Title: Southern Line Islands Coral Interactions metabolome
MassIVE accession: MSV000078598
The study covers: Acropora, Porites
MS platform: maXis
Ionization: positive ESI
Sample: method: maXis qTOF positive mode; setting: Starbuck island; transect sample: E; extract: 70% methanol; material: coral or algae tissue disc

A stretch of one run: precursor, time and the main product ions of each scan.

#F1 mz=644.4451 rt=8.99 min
• 478.315 / 1000
• 477.306 / 957
• 586.395 / 942
• 620.074 / 928
• 641.435 / 913
• 641.501 / 899
• 223.139 / 884
• 267.078 / 884
• 496.331 / 826
• 223.088 / 783
• 283.117 / 783
• 376.195 / 768
• 237.215 / 754
• 241.146 / 710
• 280.139 / 710
• 534.309 / 710
• 234.147 / 696
• 262.145 / 696
• 641.307 / 696
• 140.137 / 652
• 584.391 / 652
• 123.003 / 638
• 133.089 / 638
• 205.092 / 638
• 226.949 / 638
• 291.154 / 638
• 335.169 / 638
• 387.168 / 638

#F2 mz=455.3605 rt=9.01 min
• 153.055 / 1000
• 171.062 / 198
• 154.054 / 171
• 124.089 / 101
• 275.123 / 101
• 286.314 / 97
• 368.154 / 96
• 257.224 / 88
• 327.203 / 88
• 294.075 / 85
• 111.109 / 83
• 453.474 / 83
• 111.082 / 81
• 202.172 / 81
• 334.739 / 81
• 181.048 / 79
• 371.158 / 79
• 319.231 / 76
• 166.164 / 74
• 121.096 / 72
• 275.239 / 72
• 181.085 / 70
• 125.129 / 68
• 237.062 / 68
• 121.066 / 67
• 139.041 / 67
• 143.071 / 67
• 213.144 / 67

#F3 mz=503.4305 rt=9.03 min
• 501.370 / 1000
• 485.406 / 955
• 486.398 / 545
• 375.315 / 468
• 415.388 / 461
• 362.297 / 448
• 501.260 / 383
• 390.398 / 357
• 415.185 / 357
• 280.088 / 344
• 205.086 / 338
• 393.222 / 338
• 417.372 / 331
• 266.236 / 318
• 307.157 / 305
• 337.139 / 305
• 349.177 / 305
• 375.250 / 305
• 109.100 / 292
• 379.231 / 292
• 178.125 / 286
• 211.147 / 286
• 263.196 / 286
• 333.197 / 286
• 417.431 / 286
• 111.008 / 279
• 133.077 / 279
• 206.142 / 279

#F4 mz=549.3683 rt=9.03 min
• 183.064 / 1000
• 547.383 / 695
• 546.362 / 655
• 489.313 / 471
• 376.177 / 448
• 437.211 / 437
• 317.160 / 431
• 490.326 / 391
• 165.054 / 356
• 293.175 / 322
• 377.187 / 316
• 248.128 / 310
• 479.341 / 310
• 201.064 / 299
• 207.066 / 293
• 291.157 / 293
• 123.118 / 281
• 288.930 / 281
• 446.411 / 281
• 122.066 / 276
• 265.067 / 276
• 307.178 / 276
• 463.331 / 276
• 493.576 / 276
• 547.439 / 276
• 376.233 / 270
• 179.104 / 264
• 184.068 / 264

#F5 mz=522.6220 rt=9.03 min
• 506.548 / 1000
• 342.124 / 808
• 506.593 / 692
• 292.269 / 680
• 181.088 / 654
• 161.095 / 641
• 497.284 / 628
• 176.106 / 616
• 269.298 / 603
• 133.100 / 590
• 121.096 / 577
• 504.420 / 577
• 179.101 / 564
• 263.126 / 564
• 294.225 / 564
• 481.248 / 564
• 514.745 / 564
• 331.212 / 551
• 112.120 / 539
• 147.121 / 539
• 164.911 / 539
• 219.140 / 539
• 236.116 / 526
• 333.197 / 526
• 377.276 / 526
• 419.340 / 526
• 492.887 / 526
• 257.112 / 513

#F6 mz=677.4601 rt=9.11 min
• 613.382 / 1000
• 279.087 / 726
• 478.310 / 593
• 617.393 / 531
• 675.453 / 496
• 587.896 / 478
• 674.458 / 478
• 539.267 / 469
• 305.151 / 451
• 414.991 / 451
• 674.526 / 451
• 353.161 / 443
• 437.208 / 434
• 565.302 / 434
• 519.423 / 425
• 157.121 / 416
• 363.226 / 416
• 477.320 / 407
• 136.111 / 398
• 200.232 / 398
• 463.417 / 398
• 473.357 / 398
• 149.127 / 389
• 265.091 / 389
• 505.291 / 389
• 511.261 / 389
• 151.151 / 381
• 383.188 / 381

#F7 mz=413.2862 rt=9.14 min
• 301.140 / 1000
• 189.016 / 438
• 411.347 / 435
• 171.005 / 382
• 302.144 / 272
• 303.142 / 210
• 207.138 / 180
• 410.470 / 177
• 152.070 / 163
• 115.078 / 151
• 253.170 / 151
• 171.074 / 148
• 69.073 / 145
• 194.198 / 145
• 411.483 / 145
• 358.206 / 142
• 362.280 / 139
• 285.067 / 136
• 323.227 / 136
• 124.045 / 133
• 177.093 / 133
• 222.049 / 130
• 279.146 / 130
• 314.124 / 130
• 225.067 / 124
• 299.156 / 124
• 222.982 / 121
• 123.118 / 118

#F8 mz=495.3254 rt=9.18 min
• 158.956 / 1000
• 267.297 / 686
• 470.752 / 674
• 226.263 / 651
• 301.685 / 651
• 223.092 / 605
• 282.301 / 593
• 432.406 / 593
• 492.347 / 570
• 124.120 / 558
• 493.392 / 558
• 109.106 / 535
• 184.982 / 535
• 316.308 / 535
• 481.684 / 535
• 59.937 / 523
• 248.022 / 511
• 358.960 / 511
• 392.446 / 511
• 433.230 / 511
• 107.963 / 500
• 135.106 / 500
• 413.267 / 500
• 419.255 / 500
• 228.944 / 489
• 328.166 / 489
• 129.053 / 477
• 153.092 / 477

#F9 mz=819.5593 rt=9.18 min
• 429.240 / 1000
• 430.242 / 310
• 431.241 / 197
• 432.238 / 72
• 226.948 / 40
• 431.347 / 38
• 184.073 / 34

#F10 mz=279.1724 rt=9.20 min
• 149.021 / 1000
• 179.000 / 475
• 160.984 / 460
• 122.069 / 396
• 121.105 / 374
• 150.025 / 353
• 197.986 / 353
• 203.093 / 353
• 205.976 / 345
• 193.115 / 338
• 121.029 / 324
• 160.005 / 295
• 233.028 / 295
• 117.001 / 273
• 167.035 / 266
• 149.136 / 259
• 205.116 / 259
• 165.995 / 245
• 277.138 / 245
• 225.004 / 230
• 241.007 / 223
• 178.077 / 216
• 193.060 / 216
• 242.105 / 209
• 264.017 / 201
• 161.075 / 180
• 181.032 / 166
• 122.990 / 137

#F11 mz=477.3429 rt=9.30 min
• 475.324 / 1000
• 137.096 / 933
• 176.105 / 827
• 153.056 / 817
• 474.409 / 711
• 171.065 / 702
• 365.189 / 692
• 413.269 / 692
• 475.275 / 654
• 305.167 / 644
• 253.073 / 635
• 475.374 / 625
• 392.272 / 587
• 475.304 / 548
• 474.353 / 539
• 251.091 / 529
• 165.088 / 500
• 195.120 / 490
• 107.056 / 481
• 291.185 / 481
• 194.109 / 471
• 196.979 / 471
• 404.416 / 471
• 97.063 / 461
• 291.161 / 461
• 127.107 / 452
• 362.234 / 442
• 435.317 / 442

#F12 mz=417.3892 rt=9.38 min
• 183.103 / 1000
• 289.215 / 945
• 191.104 / 926
• 193.085 / 889
• 399.202 / 889
• 407.146 / 871
• 112.047 / 852
• 194.090 / 833
• 207.136 / 833
• 171.061 / 796
• 237.102 / 796
• 360.251 / 796
• 149.012 / 722
• 375.215 / 722
• 219.061 / 703
• 273.153 / 703
• 415.360 / 703
• 351.193 / 685
• 359.156 / 685
• 375.173 / 685
• 415.285 / 685
• 207.098 / 666
• 399.313 / 666
• 413.237 / 666
• 105.129 / 648
• 279.126 / 648
• 341.315 / 648
• 342.165 / 648

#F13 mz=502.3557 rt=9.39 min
• 499.416 / 1000
• 375.207 / 990
• 335.202 / 778
• 485.389 / 636
• 235.135 / 616
• 461.308 / 556
• 293.160 / 505
• 164.077 / 495
• 247.170 / 495
• 423.804 / 474
• 470.242 / 474
• 500.313 / 474
• 201.140 / 464
• 345.146 / 464
• 165.101 / 454
• 331.205 / 454
• 396.312 / 454
• 445.343 / 454
• 502.353 / 454
• 247.104 / 444
• 286.308 / 444
• 319.143 / 444
• 348.022 / 444
• 391.264 / 444
• 442.384 / 444
• 167.027 / 434
• 219.028 / 434
• 305.141 / 434

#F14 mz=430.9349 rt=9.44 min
• 226.950 / 1000
• 158.966 / 637
• 429.255 / 490
• 429.325 / 416
• 429.369 / 374
• 429.354 / 363
• 256.220 / 305
• 371.226 / 300
• 331.314 / 295
• 231.103 / 284
• 297.183 / 263
• 428.232 / 263
• 367.167 / 253
• 415.279 / 247
• 219.090 / 237
• 249.114 / 237
• 347.317 / 237
• 249.925 / 232
• 209.073 / 226
• 160.966 / 221
• 345.272 / 221
• 373.209 / 221
• 389.231 / 216
• 389.349 / 216
• 233.065 / 211
• 369.164 / 211
• 415.328 / 211
• 195.139 / 205

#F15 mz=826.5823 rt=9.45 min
• 184.070 / 1000
• 185.071 / 192
• 226.950 / 142
• 186.077 / 131
• 250.148 / 131
• 482.510 / 130
• 362.922 / 103
• 477.464 / 89
• 824.535 / 84
• 303.172 / 83
• 503.361 / 81
• 343.203 / 80
• 278.149 / 78
• 497.964 / 76
• 489.399 / 75
• 165.915 / 73
• 181.083 / 73
• 477.429 / 73
• 119.007 / 72
• 824.037 / 72
• 76.911 / 70
• 431.169 / 70
• 485.789 / 70
• 346.137 / 69
• 461.435 / 69
• 541.413 / 69
• 610.181 / 69
• 490.459 / 66

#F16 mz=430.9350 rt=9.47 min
• 226.948 / 1000
• 429.367 / 692
• 158.963 / 489
• 360.327 / 316
• 387.290 / 255
• 149.131 / 251
• 153.048 / 251
• 251.094 / 221
• 303.200 / 221
• 373.232 / 221
• 242.923 / 216
• 357.091 / 212
• 286.075 / 203
• 293.120 / 203
• 331.303 / 203
• 388.336 / 203
• 234.120 / 199
• 249.183 / 195
• 159.092 / 190
• 137.135 / 186
• 177.122 / 186
• 185.123 / 186
• 197.118 / 186
• 177.085 / 182
• 297.107 / 182
• 122.086 / 173
• 365.166 / 173
• 205.120 / 169

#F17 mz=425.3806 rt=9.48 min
• 405.152 / 1000
• 423.311 / 983
• 195.796 / 966
• 137.096 / 948
• 123.112 / 931
• 189.086 / 931
• 310.129 / 931
• 147.111 / 880
• 293.188 / 880
• 112.084 / 862
• 289.905 / 862
• 130.159 / 811
• 184.884 / 793
• 198.995 / 793
• 109.066 / 759
• 151.072 / 759
• 166.921 / 759
• 289.136 / 742
• 345.260 / 742
• 140.955 / 707
• 123.038 / 690
• 135.110 / 690
• 161.125 / 690
• 217.895 / 690
• 239.171 / 690
• 252.122 / 690
• 255.226 / 690
• 111.075 / 655

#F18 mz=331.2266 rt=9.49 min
• 243.146 / 1000
• 132.978 / 930
• 203.104 / 883
• 275.992 / 883
• 123.040 / 813
• 258.857 / 790
• 97.057 / 744
• 218.869 / 721
• 275.153 / 721
• 288.294 / 721
• 251.109 / 651
• 273.172 / 651
• 149.131 / 581
• 303.200 / 558
• 185.085 / 465

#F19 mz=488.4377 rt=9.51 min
• 375.198 / 1000
• 485.387 / 930
• 158.969 / 871
• 263.128 / 871
• 486.338 / 782
• 319.154 / 732
• 486.505 / 683
• 373.295 / 584
• 486.377 / 515
• 164.121 / 505
• 247.173 / 505
• 151.077 / 485
• 278.823 / 485
• 307.188 / 475
• 279.179 / 465
• 320.199 / 465
• 446.441 / 465
• 428.232 / 455
• 279.126 / 446
• 311.765 / 446
• 333.287 / 446
• 421.250 / 446
• 429.274 / 446
• 475.570 / 446
• 119.079 / 435
• 362.236 / 435
• 123.073 / 426
• 432.311 / 426

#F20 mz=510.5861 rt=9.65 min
• 492.552 / 1000
• 282.310 / 891
• 254.285 / 823
• 286.312 / 644
• 493.557 / 521
• 258.277 / 440
• 255.294 / 311
• 508.551 / 302
• 283.320 / 230
• 111.111 / 206
• 507.363 / 197
• 507.324 / 188
• 288.309 / 180
• 508.326 / 164
• 508.369 / 164
• 137.056 / 118
• 293.165 / 118
• 125.022 / 116
• 256.294 / 116
• 280.142 / 114
• 267.121 / 112
• 211.101 / 109
• 375.247 / 109
• 454.867 / 109
• 109.107 / 107
• 259.286 / 107
• 191.184 / 105
• 219.096 / 105

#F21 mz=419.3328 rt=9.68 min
• 149.022 / 1000
• 417.288 / 935
• 417.276 / 870
• 266.136 / 740
• 363.203 / 714
• 263.196 / 688
• 209.136 / 662
• 291.090 / 649
• 59.080 / 623
• 135.045 / 623
• 143.873 / 623
• 165.092 / 610
• 346.179 / 610
• 173.051 / 597
• 329.191 / 584
• 123.116 / 571
• 150.022 / 571
• 191.104 / 571
• 202.257 / 571
• 401.293 / 571
• 144.899 / 558
• 169.094 / 558
• 236.119 / 545
• 277.141 / 532
• 334.175 / 532
• 114.066 / 520
• 137.058 / 520
• 187.146 / 520

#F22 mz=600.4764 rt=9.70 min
• 225.076 / 1000
• 545.379 / 183
• 493.277 / 150
• 226.080 / 149
• 207.065 / 145
• 281.137 / 95
• 597.492 / 74
• 598.910 / 73
• 488.274 / 69
• 299.151 / 68
• 490.316 / 68
• 226.949 / 62
• 197.084 / 61
• 489.307 / 55
• 433.255 / 55
• 179.073 / 50
• 488.303 / 49
• 491.315 / 49
• 113.137 / 46
• 155.007 / 46
• 161.059 / 46
• 189.057 / 45
• 582.615 / 45
• 432.240 / 44
• 310.162 / 43
• 556.116 / 42
• 163.077 / 41
• 397.006 / 41

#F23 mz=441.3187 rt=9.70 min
• 438.502 / 1000
• 439.505 / 410
• 371.263 / 208
• 277.069 / 174
• 132.988 / 164
• 207.101 / 164
• 365.266 / 160
• 241.106 / 157
• 115.082 / 154
• 139.077 / 150
• 243.060 / 150
• 104.970 / 147
• 215.266 / 147
• 232.154 / 147
• 439.288 / 147
• 177.130 / 143
• 266.124 / 143
• 175.105 / 140
• 216.146 / 140
• 427.278 / 140
• 238.155 / 136
• 438.248 / 136
• 123.103 / 133
• 183.149 / 130
• 214.252 / 130
• 242.294 / 126
• 264.189 / 126
• 121.064 / 123

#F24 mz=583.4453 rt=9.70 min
• 225.076 / 1000
• 207.064 / 304
• 226.076 / 298
• 179.070 / 267
• 161.062 / 222
• 581.372 / 162
• 197.079 / 129
• 221.146 / 128
• 242.924 / 120
• 264.125 / 118
• 225.046 / 93
• 122.924 / 90
• 165.091 / 88
• 511.411 / 82
• 511.811 / 82
• 125.087 / 79
• 235.206 / 79
• 337.272 / 79
• 525.514 / 79
• 125.129 / 77
• 284.845 / 77
• 151.079 / 76
• 159.960 / 76
• 227.082 / 76
• 281.143 / 76
• 101.021 / 74
• 135.076 / 74
• 258.302 / 74

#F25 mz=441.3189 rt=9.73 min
• 438.507 / 1000
• 439.511 / 399
• 130.160 / 235
• 319.222 / 227
• 174.992 / 219
• 123.078 / 202
• 255.122 / 202
• 427.291 / 202
• 352.665 / 198
• 138.126 / 189
• 243.008 / 185
• 438.442 / 185
• 338.194 / 181
• 147.114 / 172
• 157.104 / 172
• 362.287 / 172
• 298.063 / 168
• 344.301 / 168
• 367.137 / 168
• 438.334 / 168
• 235.139 / 164
• 313.177 / 164
• 371.152 / 164
• 438.772 / 160
• 439.305 / 160
• 342.214 / 156
• 371.202 / 156
• 293.207 / 151

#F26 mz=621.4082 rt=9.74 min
• 621.407 / 1000
• 350.201 / 291
• 226.956 / 283
• 618.417 / 279
• 403.221 / 271
• 619.514 / 266
• 252.099 / 246
• 619.387 / 238
• 277.175 / 217
• 511.550 / 217
• 213.043 / 213
• 560.484 / 209
• 213.075 / 201
• 337.147 / 201
• 306.837 / 197
• 355.094 / 197
• 151.136 / 193
• 192.187 / 193
• 193.129 / 193
• 292.127 / 193
• 361.162 / 193
• 551.436 / 188
• 405.815 / 184
• 200.947 / 180
• 203.173 / 180
• 216.919 / 180
• 319.147 / 180
• 476.309 / 180

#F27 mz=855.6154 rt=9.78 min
• 466.533 / 1000
• 467.530 / 307
• 226.957 / 303
• 273.164 / 290
• 786.565 / 267
• 853.074 / 227
• 853.603 / 190
• 301.843 / 170
• 420.405 / 170
• 752.768 / 170
• 441.291 / 163
• 517.250 / 160
• 718.864 / 157
• 718.912 / 157
• 389.235 / 153
• 622.907 / 153
• 579.413 / 150
• 648.961 / 150
• 263.115 / 147
• 563.286 / 147
• 591.254 / 147
• 634.877 / 147
• 853.805 / 147
• 165.057 / 143
• 293.173 / 140
• 455.261 / 140
• 468.547 / 140
• 505.427 / 140

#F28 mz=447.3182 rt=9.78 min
• 445.262 / 1000
• 445.329 / 758
• 445.359 / 711
• 445.295 / 570
• 158.973 / 516
• 445.230 / 516
• 135.041 / 438
• 349.248 / 438
• 377.273 / 414
• 191.126 / 391
• 205.152 / 391
• 263.112 / 391
• 357.249 / 391
• 444.463 / 375
• 273.173 / 352
• 175.959 / 344
• 188.976 / 344
• 291.222 / 328
• 401.220 / 328
• 173.014 / 320
• 299.142 / 320
• 335.220 / 320
• 387.276 / 320
• 293.172 / 313
• 379.274 / 313
• 178.984 / 305
• 165.152 / 297
• 295.138 / 297

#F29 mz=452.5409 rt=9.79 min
• 140.139 / 1000
• 242.288 / 981
• 308.089 / 981
• 450.368 / 981
• 201.078 / 961
• 235.133 / 941
• 124.080 / 922
• 141.095 / 922
• 191.137 / 922
• 419.373 / 922
• 275.210 / 903
• 285.288 / 903
• 385.216 / 903
• 217.200 / 883
• 247.161 / 883
• 151.146 / 863
• 224.208 / 863
• 385.171 / 863
• 123.038 / 843
• 137.130 / 843
• 161.121 / 843
• 163.114 / 843
• 209.125 / 843
• 267.101 / 843
• 109.102 / 824
• 200.168 / 824
• 358.797 / 804
• 378.310 / 804

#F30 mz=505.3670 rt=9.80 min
• 503.298 / 1000
• 503.381 / 804
• 502.377 / 608
• 503.335 / 588
• 392.276 / 507
• 249.120 / 480
• 196.873 / 412
• 119.049 / 372
• 443.346 / 372
• 269.171 / 365
• 503.410 / 358
• 137.102 / 345
• 146.995 / 338
• 445.365 / 338
• 148.927 / 331
• 235.141 / 331
• 121.105 / 324
• 256.264 / 324
• 447.350 / 324
• 503.542 / 324
• 305.162 / 318
• 322.131 / 318
• 233.055 / 311
• 297.296 / 311
• 391.197 / 311
• 405.245 / 311
• 445.286 / 311
• 191.186 / 304

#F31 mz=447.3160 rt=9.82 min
• 445.375 / 1000
• 445.259 / 550
• 445.336 / 528
• 444.346 / 396
• 445.287 / 368
• 193.085 / 335
• 429.308 / 324
• 445.233 / 308
• 165.055 / 302
• 249.156 / 297
• 108.084 / 275
• 335.151 / 269
• 128.952 / 264
• 276.142 / 264
• 273.097 / 258
• 307.196 / 258
• 189.084 / 253
• 341.028 / 253
• 173.017 / 242
• 209.076 / 242
• 221.166 / 242
• 331.227 / 242
• 351.230 / 242
• 445.452 / 242
• 203.107 / 236
• 291.260 / 236
• 339.098 / 236
• 387.184 / 236

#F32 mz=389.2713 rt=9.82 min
• 387.222 / 1000
• 387.228 / 674
• 193.079 / 587
• 181.155 / 576
• 247.167 / 544
• 186.069 / 532
• 264.156 / 532
• 294.219 / 522
• 121.064 / 511
• 141.100 / 511
• 261.150 / 489
• 202.130 / 478
• 252.025 / 478
• 197.107 / 446
• 219.108 / 446
• 277.108 / 446
• 342.195 / 446
• 357.287 / 446
• 201.104 / 435
• 165.085 / 424
• 313.176 / 424
• 333.219 / 424
• 224.139 / 413
• 329.172 / 413
• 347.213 / 413
• 223.098 / 391
• 303.156 / 391
• 359.329 / 391

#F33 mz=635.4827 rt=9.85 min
• 226.950 / 1000
• 633.426 / 838
• 158.963 / 578
• 521.305 / 201
• 503.307 / 198
• 504.279 / 168
• 474.414 / 151
• 257.269 / 148
• 523.328 / 143
• 226.981 / 140
• 296.076 / 140
• 502.260 / 140
• 345.198 / 134
• 375.208 / 134
• 531.445 / 134
• 555.317 / 134
• 155.104 / 129
• 483.319 / 129
• 153.093 / 126
• 301.215 / 126
• 363.196 / 126
• 402.928 / 126
• 633.935 / 126
• 551.113 / 123
• 567.446 / 123
• 154.925 / 120
• 265.168 / 120
• 307.143 / 120

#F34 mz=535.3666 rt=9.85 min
• 492.550 / 1000
• 282.312 / 557
• 533.362 / 386
• 493.560 / 336
• 520.556 / 271
• 191.181 / 250
• 495.267 / 239
• 441.215 / 225
• 532.393 / 225
• 152.072 / 211
• 431.360 / 211
• 402.733 / 207
• 474.397 / 204
• 279.123 / 200
• 365.327 / 200
• 123.114 / 196
• 223.097 / 196
• 235.169 / 196
• 493.527 / 193
• 149.093 / 189
• 320.132 / 189
• 390.375 / 186
• 268.316 / 182
• 175.073 / 179
• 195.084 / 179
• 151.145 / 171
• 158.968 / 171
• 255.286 / 171

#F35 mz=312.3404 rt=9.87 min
• 153.100 / 1000
• 193.162 / 904
• 238.843 / 904
• 310.308 / 866
• 243.175 / 846
• 127.069 / 788
• 220.090 / 711
• 172.120 / 654
• 109.100 / 634
• 137.093 / 558
• 145.002 / 538
• 224.166 / 538
• 270.266 / 404
• 162.878 / 115

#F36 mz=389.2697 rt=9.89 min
• 329.193 / 1000
• 387.239 / 827
• 346.212 / 728
• 149.019 / 691
• 345.165 / 679
• 327.057 / 592
• 316.054 / 580
• 181.081 / 543
• 221.155 / 543
• 332.337 / 543
• 107.962 / 531
• 219.214 / 531
• 253.136 / 531
• 265.144 / 531
• 358.338 / 531
• 111.082 / 506
• 189.983 / 506
• 278.140 / 506
• 302.038 / 494
• 100.027 / 481
• 123.039 / 481
• 207.098 / 481
• 215.126 / 481
• 327.190 / 481
• 333.277 / 481
• 335.184 / 481
• 387.216 / 481
• 213.840 / 457

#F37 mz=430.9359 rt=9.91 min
• 158.962 / 1000
• 149.020 / 486
• 90.977 / 475
• 165.091 / 431
• 371.229 / 359
• 310.330 / 326
• 140.959 / 298
• 303.271 / 298
• 150.098 / 293
• 249.196 / 271
• 345.266 / 271
• 125.020 / 265
• 429.346 / 265
• 153.049 / 260
• 226.950 / 254
• 277.172 / 254
• 318.046 / 254
• 319.232 / 254
• 193.127 / 249
• 429.309 / 249
• 345.317 / 243
• 371.352 / 243
• 345.118 / 238
• 373.223 / 238
• 415.276 / 232
• 295.118 / 227
• 250.178 / 221
• 402.370 / 221

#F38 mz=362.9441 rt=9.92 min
• 361.244 / 1000
• 361.272 / 766
• 158.962 / 491
• 360.724 / 279
• 361.160 / 270
• 252.121 / 261
• 233.080 / 248
• 233.159 / 243
• 285.750 / 234
• 301.156 / 225
• 132.986 / 221
• 304.134 / 221
• 252.168 / 216
• 53.021 / 212
• 196.142 / 212
• 281.122 / 212
• 153.049 / 207
• 303.173 / 198
• 360.256 / 198
• 90.977 / 194
• 249.179 / 194
• 246.127 / 189
• 229.141 / 185
• 357.330 / 185
• 358.961 / 185
• 177.123 / 180
• 277.139 / 180
• 139.058 / 176

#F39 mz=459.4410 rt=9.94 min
• 457.367 / 1000
• 193.086 / 693
• 457.405 / 567
• 233.084 / 480
• 373.187 / 457
• 399.271 / 393
• 159.110 / 370
• 321.319 / 370
• 331.263 / 370
• 190.093 / 362
• 359.239 / 362
• 444.182 / 362
• 139.070 / 354
• 123.074 / 346
• 249.182 / 346
• 277.171 / 346
• 317.244 / 346
• 125.020 / 331
• 247.108 / 331
• 309.170 / 331
• 393.215 / 331
• 123.041 / 323
• 457.276 / 323
• 371.243 / 315
• 347.254 / 307
• 391.355 / 307
• 401.264 / 307
• 402.258 / 307

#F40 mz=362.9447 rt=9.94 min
• 361.266 / 1000
• 158.962 / 781
• 361.232 / 668
• 123.038 / 225
• 226.954 / 219
• 305.202 / 149
• 122.097 / 141
• 237.107 / 141
• 360.315 / 141
• 219.132 / 138
• 266.132 / 138
• 331.330 / 138
• 243.141 / 135
• 301.135 / 132
• 195.062 / 129
• 305.226 / 129
• 121.103 / 126
• 123.076 / 126
• 163.107 / 126
• 205.126 / 126
• 275.180 / 126
• 305.124 / 126
• 151.124 / 124
• 249.149 / 124
• 303.214 / 124
• 95.085 / 121
• 313.152 / 121
• 156.142 / 118

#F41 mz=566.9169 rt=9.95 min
• 226.950 / 1000
• 282.314 / 396
• 158.964 / 394
• 520.574 / 242
• 521.581 / 183
• 393.215 / 157
• 466.530 / 145
• 130.161 / 143
• 565.315 / 139
• 564.386 / 132
• 243.116 / 121
• 215.172 / 119
• 395.730 / 119
• 501.498 / 116
• 95.081 / 110
• 205.158 / 110
• 473.303 / 110
• 149.130 / 107
• 563.376 / 105
• 565.284 / 105
• 110.102 / 101
• 295.160 / 101
• 184.896 / 98
• 228.948 / 98
• 520.484 / 98
• 437.288 / 96
• 188.111 / 94
• 361.261 / 94

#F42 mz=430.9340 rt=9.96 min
• 158.964 / 1000
• 226.952 / 477
• 293.141 / 425
• 371.244 / 392
• 429.229 / 340
• 429.301 / 314
• 227.960 / 288
• 247.082 / 288
• 275.150 / 288
• 375.331 / 288
• 389.183 / 288
• 335.194 / 281
• 428.462 / 281
• 90.975 / 274
• 123.081 / 274
• 225.105 / 274
• 264.136 / 274
• 277.174 / 274
• 293.165 / 274
• 319.142 / 274
• 166.094 / 268
• 343.196 / 268
• 375.235 / 268
• 164.102 / 261
• 385.271 / 261
• 225.138 / 248
• 387.199 / 248
• 142.057 / 242

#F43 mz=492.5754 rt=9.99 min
• 490.527 / 1000
• 270.312 / 959
• 489.320 / 938
• 490.310 / 886
• 242.283 / 854
• 489.425 / 834
• 490.373 / 750
• 490.407 / 750
• 485.342 / 625
• 164.924 / 615
• 486.540 / 615
• 307.164 / 563
• 218.923 / 542
• 361.123 / 542
• 165.083 / 531
• 318.178 / 531
• 123.038 / 521
• 322.211 / 521
• 253.068 / 510
• 137.121 / 500
• 226.954 / 500
• 243.284 / 490
• 281.121 / 490
• 403.346 / 479
• 433.303 / 469
• 277.104 / 459
• 278.169 / 459
• 319.228 / 448

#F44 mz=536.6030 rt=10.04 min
• 492.554 / 1000
• 493.556 / 408
• 533.369 / 367
• 534.337 / 364
• 109.094 / 280
• 284.291 / 243
• 286.307 / 237
• 533.308 / 209
• 520.556 / 206
• 247.167 / 199
• 151.150 / 196
• 191.178 / 196
• 469.306 / 193
• 487.828 / 190
• 282.314 / 187
• 534.397 / 187
• 534.499 / 178
• 161.135 / 168
• 254.281 / 168
• 534.814 / 168
• 521.571 / 162
• 111.115 / 159
• 534.557 / 159
• 333.172 / 156
• 216.916 / 153
• 128.952 / 150
• 300.298 / 150
• 369.263 / 150

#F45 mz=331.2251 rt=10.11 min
• 171.150 / 1000
• 218.946 / 965
• 263.121 / 860
• 109.063 / 842
• 169.083 / 824
• 322.351 / 824
• 113.054 / 772
• 74.063 / 754
• 91.059 / 737
• 170.981 / 719
• 111.115 / 702
• 139.076 / 702
• 215.128 / 702
• 273.124 / 702
• 163.079 / 684
• 216.183 / 684
• 173.087 / 667
• 173.119 / 667
• 209.128 / 632
• 149.049 / 614
• 190.821 / 614
• 252.756 / 614
• 241.273 / 597
• 100.055 / 526
• 275.167 / 526
• 329.194 / 526

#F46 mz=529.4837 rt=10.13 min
• 527.441 / 1000
• 526.293 / 249
• 249.183 / 181
• 244.026 / 155
• 412.343 / 155
• 306.094 / 149
• 371.128 / 149
• 443.369 / 149
• 277.144 / 146
• 444.530 / 146
• 441.364 / 140
• 235.123 / 137
• 266.714 / 137
• 442.375 / 137
• 361.188 / 135
• 375.269 / 135
• 458.124 / 135
• 458.383 / 135
• 483.270 / 135
• 496.309 / 135
• 158.968 / 132
• 309.334 / 132
• 329.263 / 132
• 461.366 / 132
• 214.096 / 129
• 280.051 / 129
• 374.352 / 129
• 389.808 / 129

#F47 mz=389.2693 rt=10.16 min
• 387.235 / 1000
• 183.065 / 689
• 383.320 / 678
• 369.190 / 667
• 122.994 / 611
• 149.032 / 611
• 205.075 / 600
• 333.187 / 589
• 275.170 / 578
• 186.885 / 522
• 362.191 / 522
• 373.224 / 522
• 196.061 / 511
• 292.293 / 511
• 373.363 / 500
• 221.110 / 489
• 387.294 / 489
• 225.114 / 478
• 346.267 / 467
• 387.344 / 467
• 291.188 / 456
• 317.169 / 456
• 334.211 / 444
• 338.017 / 411
• 370.231 / 411
• 149.015 / 389
• 207.172 / 378
• 296.343 / 378

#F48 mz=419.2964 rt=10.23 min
• 361.224 / 1000
• 417.290 / 921
• 417.257 / 881
• 142.059 / 565
• 223.133 / 554
• 375.797 / 535
• 399.237 / 505
• 305.179 / 495
• 178.891 / 485
• 401.256 / 475
• 151.077 / 465
• 263.168 / 465
• 331.297 / 465
• 275.152 / 456
• 277.108 / 456
• 349.181 / 456
• 417.344 / 456
• 147.085 / 446
• 313.197 / 446
• 321.187 / 446
• 212.056 / 436
• 359.178 / 436
• 294.137 / 426
• 321.226 / 426
• 359.251 / 426
• 372.233 / 426
• 403.160 / 426
• 417.373 / 426

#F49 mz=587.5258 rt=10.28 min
• 585.481 / 1000
• 525.394 / 407
• 321.165 / 349
• 497.470 / 339
• 445.361 / 330
• 570.487 / 312
• 277.179 / 308
• 584.477 / 299
• 585.372 / 299
• 569.485 / 285
• 527.453 / 271
• 585.294 / 253
• 505.355 / 249
• 523.324 / 249
• 235.114 / 244
• 271.150 / 240
• 125.098 / 235
• 150.117 / 235
• 389.274 / 235
• 181.954 / 231
• 205.160 / 231
• 120.049 / 226
• 261.136 / 226
• 203.110 / 222
• 500.487 / 222
• 525.530 / 222
• 527.494 / 222
• 443.342 / 217

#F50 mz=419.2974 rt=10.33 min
• 417.250 / 1000
• 293.135 / 559
• 193.082 / 467
• 142.061 / 401
• 373.310 / 342
• 172.086 / 335
• 219.208 / 322
• 301.186 / 316
• 191.070 / 309
• 233.122 / 296
• 289.140 / 296
• 289.170 / 296
• 275.166 / 289
• 333.217 / 289
• 128.038 / 283
• 158.964 / 283
• 290.146 / 283
• 333.153 / 283
• 371.237 / 283
• 249.101 / 276
• 277.157 / 276
• 331.292 / 276
• 417.048 / 276
• 349.173 / 270
• 123.045 / 263
• 163.115 / 263
• 207.046 / 263
• 417.443 / 263

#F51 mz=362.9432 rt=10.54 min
• 361.285 / 1000
• 158.969 / 569
• 361.225 / 350
• 226.961 / 263
• 360.266 / 210
• 90.978 / 188
• 122.098 / 188
• 361.115 / 168
• 361.176 / 168
• 98.110 / 162
• 229.880 / 157
• 189.057 / 151
• 67.086 / 146
• 275.889 / 143
• 319.228 / 140
• 361.141 / 137
• 187.007 / 134
• 207.130 / 132
• 179.146 / 129
• 135.980 / 126
• 233.227 / 123
• 287.163 / 123
• 314.208 / 123
• 301.159 / 120
• 341.157 / 120
• 123.048 / 118
• 166.063 / 118
• 233.117 / 118
